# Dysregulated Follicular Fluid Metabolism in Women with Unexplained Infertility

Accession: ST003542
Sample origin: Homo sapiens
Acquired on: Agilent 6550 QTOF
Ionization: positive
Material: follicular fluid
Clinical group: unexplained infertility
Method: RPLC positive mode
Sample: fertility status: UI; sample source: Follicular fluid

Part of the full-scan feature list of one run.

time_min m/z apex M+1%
1.58 143.0805 1.9e4 -
1.66 130.0645 1.7e4 15
1.72 162.1122 6.0e5 7
1.72 120.0439 4.2e5 7
1.72 138.0544 2.7e5 8
1.76 173.0774 5.5e4 8
1.76 112.0751 3.7e4 8
1.76 181.0708 2.8e4 -
1.80 130.0854 1.0e5 8
1.89 158.1530 6.7e4 10
1.89 169.0959 3.0e4 -
1.89 113.1065 2.0e4 6
1.97 118.0860 2.0e6 5
2.07 258.1087 3.6e4 10
2.11 104.1069 5.0e5 5
2.18 148.0387 3.6e4 10
2.18 139.0734 3.2e4 8
2.18 236.1481 2.7e4 13
2.18 156.1009 2.2e4 11
2.31 195.0865 1.5e5 9
2.39 187.0933 6.2e4 9
2.44 146.1168 2.6e4 9
2.46 153.0648 5.1e4 -
2.46 136.0384 4.2e4 8
2.46 154.0490 3.1e4 8
2.70 201.0723 2.2e4 9
2.75 204.1225 2.9e5 9
2.86 143.1174 1.7e4 -
2.90 139.1110 2.3e5 9
2.90 217.1037 1.2e5 9
2.95 293.2423 2.0e5 14
2.95 197.1252 5.5e4 9
2.99 160.1323 3.4e4 9
2.99 165.0302 2.1e4 6
3.08 302.1950 1.8e5 13
3.14 188.0698 2.4e5 11
3.14 247.1432 2.4e5 14
3.14 118.0645 3.9e4 9
3.14 144.0797 3.3e4 15
3.14 146.0593 2.9e4 10
3.18 144.1015 1.0e6 7
3.32 202.1793 1.5e6 11
3.34 102.0909 3.0e4 6
3.54 112.0750 2.2e4 8
3.73 114.0906 1.4e4 -
3.75 217.1036 1.7e4 11
3.85 211.1430 1.6e4 -
3.90 215.0880 1.9e4 11
3.94 218.1377 4.2e4 12
3.99 100.0754 4.1e6 5
3.99 257.0886 1.9e4 23
3.99 356.1562 1.8e4 32
4.07 231.1189 1.2e5 8
4.12 139.1107 4.4e4 11
4.18 118.0857 1.2e5 -
4.18 302.1946 3.7e4 15
4.18 360.1997 2.1e4 20
4.27 227.1745 2.0e5 12
4.27 229.1535 1.3e5 13
4.27 111.0438 1.1e5 7
4.27 245.0982 3.7e4 -
4.27 402.2096 1.9e4 21
4.27 128.1063 1.7e4 -
4.27 249.1558 1.7e4 13
4.35 261.1294 1.4e5 9
4.35 239.1475 4.7e4 11
4.35 111.0801 1.6e4 -
4.44 346.2206 3.7e4 18
4.52 179.1033 1.1e5 10
4.52 245.1346 9.0e4 10
4.52 194.1167 2.1e4 -
4.52 101.0592 1.5e4 -
4.52 115.0745 1.5e4 -
4.52 213.1450 1.4e4 15
4.59 114.0911 2.6e6 6
4.59 102.0909 5.3e4 -
4.65 158.1169 2.4e6 8
4.65 232.1529 5.5e4 12
4.65 272.1840 4.8e4 15
4.65 259.1140 4.1e4 11
4.73 363.2152 1.6e5 21
4.73 140.1062 1.3e5 -
4.73 275.1451 1.2e5 12
4.73 253.1633 2.6e4 -
4.73 181.1213 1.8e4 -
4.80 153.0899 1.8e4 11
4.80 280.1529 1.7e4 -
4.87 185.1279 8.7e5 8
4.87 126.0912 4.2e5 7
4.87 125.1067 1.1e5 -
4.87 246.2049 7.1e4 17
4.87 207.1094 7.1e4 -
4.87 289.1244 3.7e4 11
4.87 143.1174 3.7e4 -
4.87 259.1501 1.6e4 -
4.92 149.0228 1.1e5 8
4.92 305.1559 8.5e4 13
4.92 283.1738 8.4e4 -
4.92 141.0902 8.0e4 9
4.92 123.0798 4.8e4 10
4.92 237.1455 2.2e4 -
4.92 245.0772 2.1e4 12
4.92 165.0883 1.6e4 -
5.01 102.1271 6.4e4 7
5.01 246.1690 5.2e4 13
5.01 177.0534 3.8e4 8
5.01 241.1532 3.5e4 -
5.01 236.1396 2.8e4 -
5.01 314.1585 2.0e4 20
5.06 316.2112 5.0e5 17
5.06 289.1610 7.6e4 11
5.06 227.1744 2.7e4 -
5.06 267.1787 2.6e4 -
5.06 109.1007 2.1e4 11
5.06 195.1367 1.6e4 16
5.14 303.1401 4.2e4 13
5.14 361.1993 3.5e4 23
5.14 125.0960 2.0e4 -
5.20 416.2263 1.3e5 21
5.20 130.1585 8.3e4 9
5.20 319.1715 3.5e4 16
5.20 333.1026 3.2e4 18
5.20 221.1688 2.7e4 -
5.20 441.3297 1.6e4 -
5.20 305.2100 1.4e4 22
5.28 218.2105 5.4e4 13
5.28 139.1109 4.8e4 -
5.28 317.1562 2.6e4 -
5.28 303.1770 2.3e4 -
5.28 121.1009 2.1e4 -
5.28 149.0954 1.8e4 14
5.28 209.0588 1.8e4 15
5.28 255.1720 1.5e4 -
5.28 123.1162 1.4e4 10
5.33 260.1848 6.5e5 13
5.33 327.1997 8.4e4 15
5.33 349.1817 6.2e4 15
5.33 195.1004 3.5e4 13
5.33 167.0693 3.1e4 13
5.33 344.2269 3.1e4 17
5.40 310.1998 5.5e4 -
5.40 311.2034 4.3e4 -
5.40 333.1864 3.3e4 14
5.40 134.0629 1.8e4 -
5.45 432.2367 1.7e6 23
5.45 387.1792 9.8e5 23
5.45 105.0694 2.6e5 8
5.45 404.2049 1.2e5 24
5.45 409.1601 9.1e4 20
5.45 418.2205 8.7e4 24
5.45 312.2151 5.7e4 19
5.45 121.0639 2.8e4 10
5.45 267.1213 2.8e4 17
5.45 197.1526 2.5e4 -
5.45 458.2325 2.5e4 26
5.45 251.1264 2.4e4 15
5.45 308.1839 2.1e4 28
5.45 347.1657 1.9e4 -
5.45 425.1336 1.5e4 23
5.45 446.2520 1.5e4 26
5.45 281.1005 1.4e4 20
5.52 238.0985 1.3e6 14
5.52 340.2584 4.8e5 19
5.52 125.0149 3.1e5 7
5.52 362.2397 1.1e5 19
5.52 207.0559 9.6e4 12
5.52 220.0875 8.5e4 15
5.52 624.2690 7.4e4 37
5.52 385.3151 4.4e4 24
5.52 179.0613 3.9e4 -
5.52 322.2473 3.1e4 19
5.52 128.0615 2.6e4 -
5.52 115.0540 1.9e4 -
5.52 341.2150 1.6e4 -
5.52 165.0094 1.4e4 -
5.59 485.3563 1.7e5 25
5.59 243.1817 8.6e4 30
5.59 521.3324 7.3e4 26
5.59 246.2413 4.5e4 13
5.59 325.2198 1.5e4 -
5.59 309.2254 1.5e4 -
5.64 288.2162 4.2e6 15
5.64 286.2158 7.0e5 20
5.64 229.1422 4.7e4 12
5.64 218.1529 2.2e4 -
5.64 165.1264 2.0e4 13
5.71 371.2257 7.2e4 18
5.71 585.3712 4.3e4 27
5.71 393.2076 3.9e4 -
5.71 225.0899 3.3e4 17
5.71 248.2207 2.4e4 -
5.71 181.1212 2.4e4 10
5.71 355.2306 2.0e4 -
5.71 377.2131 1.9e4 19
5.71 311.1847 1.7e4 23
5.71 293.1900 1.6e4 -
5.78 314.2317 8.7e5 18
5.78 359.2021 1.6e4 16
5.78 180.1388 1.4e4 -
5.78 162.1267 1.4e4 -
